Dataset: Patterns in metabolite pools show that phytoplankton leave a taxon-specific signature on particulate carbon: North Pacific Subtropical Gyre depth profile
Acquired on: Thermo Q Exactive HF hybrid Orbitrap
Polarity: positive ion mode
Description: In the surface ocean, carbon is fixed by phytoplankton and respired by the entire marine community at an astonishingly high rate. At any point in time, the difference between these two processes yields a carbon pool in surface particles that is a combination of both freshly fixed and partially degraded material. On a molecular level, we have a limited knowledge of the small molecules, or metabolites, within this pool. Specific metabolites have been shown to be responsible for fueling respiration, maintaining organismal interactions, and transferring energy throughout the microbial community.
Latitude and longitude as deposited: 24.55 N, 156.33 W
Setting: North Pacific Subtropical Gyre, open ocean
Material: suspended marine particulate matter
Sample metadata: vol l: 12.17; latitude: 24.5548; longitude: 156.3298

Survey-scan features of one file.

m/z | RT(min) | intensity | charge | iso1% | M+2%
156.991 | 6.46 | 2.5e5 | - | - | -
111.021 | 6.46 | 5.1e5 | - | - | -
215.089 | 6.49 | 7.0e4 | - | - | -
156.991 | 6.51 | 3.3e5 | - | - | -
141.047 | 6.51 | 2.9e5 | - | - | -
94.547 | 6.51 | 1.3e5 | - | - | -
591.263 | 6.52 | 5.5e5 | 1 | 28 | 6
141.014 | 6.52 | 4.3e4 | - | - | -
569.281 | 6.53 | 2.7e5 | 1 | 30 | -
614.339 | 6.53 | 1.5e5 | 1 | 30 | -
304.118 | 6.53 | 6.0e4 | 2 | 32 | -
131.035 | 6.55 | 5.3e4 | - | - | -
95.050 | 6.55 | 3.6e5 | - | - | -
94.546 | 6.56 | 1.6e5 | - | - | -
94.547 | 6.56 | 9.3e4 | - | - | -
188.564 | 6.56 | 1.5e5 | - | - | -
726.428 | 6.56 | 5.7e4 | 2 | 74 | -
111.522 | 6.57 | 6.0e4 | - | - | -
216.097 | 6.58 | 5.4e4 | - | - | -
219.143 | 6.60 | 4.7e4 | - | - | -
111.021 | 6.62 | 6.1e5 | - | - | -
170.469 | 6.62 | 5.7e4 | - | - | -
127.039 | 6.64 | 5.6e5 | - | - | -
95.050 | 6.64 | 3.8e5 | - | - | -
111.044 | 6.64 | 1.3e5 | - | - | -
126.055 | 6.64 | 1.2e5 | - | - | -
110.060 | 6.64 | 1.0e5 | - | - | -
96.045 | 6.64 | 9.6e4 | - | - | -
143.034 | 6.64 | 9.4e4 | - | - | -
99.045 | 6.64 | 7.3e4 | - | - | -
112.076 | 6.64 | 6.6e4 | - | - | -
164.107 | 6.64 | 5.8e4 | - | - | -
199.030 | 6.64 | 8.9e4 | - | - | -
343.212 | 6.65 | 2.8e5 | 1 | 22 | -
556.297 | 6.66 | 1.1e5 | 1 | 22 | -
561.253 | 6.66 | 5.0e4 | - | - | -
679.512 | 6.68 | 5.2e5 | 1 | 35 | 8
701.494 | 6.68 | 1.2e5 | 1 | 44 | -
171.035 | 6.68 | 7.0e4 | - | - | -
685.521 | 6.68 | 6.4e4 | 1 | 33 | -
724.571 | 6.68 | 1.7e5 | 1 | 39 | -
359.233 | 6.68 | 1.3e5 | 2 | 41 | -
200.165 | 6.68 | 6.8e4 | - | - | -
157.159 | 6.69 | 8.7e4 | - | - | -
170.470 | 6.69 | 5.6e4 | - | - | -
205.086 | 6.69 | 5.1e4 | - | - | -
223.097 | 6.69 | 4.2e4 | - | - | -
175.169 | 6.70 | 3.4e5 | 1 | 10 | -
754.423 | 6.70 | 4.4e4 | - | - | -
288.217 | 6.72 | 1.7e5 | 1 | 15 | -
141.047 | 6.73 | 3.0e5 | - | - | -
156.991 | 6.74 | 2.5e5 | - | - | -
353.196 | 6.74 | 5.5e4 | - | - | -
388.233 | 6.74 | 5.4e4 | - | - | -
188.564 | 6.74 | 1.5e5 | - | - | -
156.991 | 6.75 | 2.2e5 | - | - | -
442.338 | 6.77 | 8.7e4 | 1 | 21 | -
209.201 | 6.77 | 6.0e4 | - | - | -
111.021 | 6.77 | 4.4e5 | - | - | -
136.062 | 6.79 | 7.1e5 | - | - | -
141.047 | 6.79 | 4.1e5 | - | - | -
111.021 | 6.79 | 4.0e5 | - | - | -
95.050 | 6.79 | 3.3e5 | - | - | -
127.039 | 6.79 | 2.5e5 | - | - | -
126.055 | 6.79 | 7.1e4 | - | - | -
187.115 | 6.79 | 5.2e4 | - | - | -
143.034 | 6.79 | 5.2e4 | - | - | -
94.546 | 6.80 | 1.3e5 | - | - | -
94.547 | 6.80 | 8.2e4 | - | - | -
260.149 | 6.80 | 5.2e4 | - | - | -
111.021 | 6.80 | 5.4e5 | - | - | -
111.522 | 6.80 | 5.6e4 | - | - | -
131.035 | 6.80 | 5.4e4 | - | - | -
363.181 | 6.81 | 5.9e4 | - | - | -
291.159 | 6.82 | 7.6e4 | - | - | -
307.118 | 6.83 | 1.7e5 | 1 | 19 | -
131.035 | 6.84 | 4.5e4 | - | - | -
141.047 | 6.84 | 2.1e5 | - | - | -
303.884 | 6.84 | 4.5e4 | - | - | -
249.206 | 6.85 | 2.7e5 | 1 | 14 | -
266.233 | 6.85 | 6.6e4 | - | - | -
156.991 | 6.86 | 2.7e5 | - | - | -
170.470 | 6.86 | 4.7e4 | - | - | -
111.021 | 6.87 | 5.6e5 | - | - | -
271.188 | 6.87 | 1.8e5 | 1 | 16 | -
294.264 | 6.87 | 1.0e5 | 1 | 17 | -
245.186 | 6.88 | 8.3e4 | - | - | -
131.035 | 6.88 | 6.0e4 | - | - | -
302.212 | 6.88 | 1.4e5 | - | - | -
227.164 | 6.88 | 4.4e4 | - | - | -
141.047 | 6.89 | 3.7e5 | - | - | -
95.050 | 6.89 | 2.8e5 | - | - | -
231.116 | 6.89 | 1.4e5 | - | - | -
135.097 | 6.89 | 4.3e4 | - | - | -
134.090 | 6.90 | 7.3e4 | - | - | -
301.179 | 6.90 | 6.4e4 | - | - | -
133.084 | 6.90 | 5.1e4 | - | - | -
216.097 | 6.90 | 5.0e4 | - | - | -
111.021 | 6.91 | 5.9e5 | - | - | -
95.050 | 6.93 | 2.9e5 | - | - | -
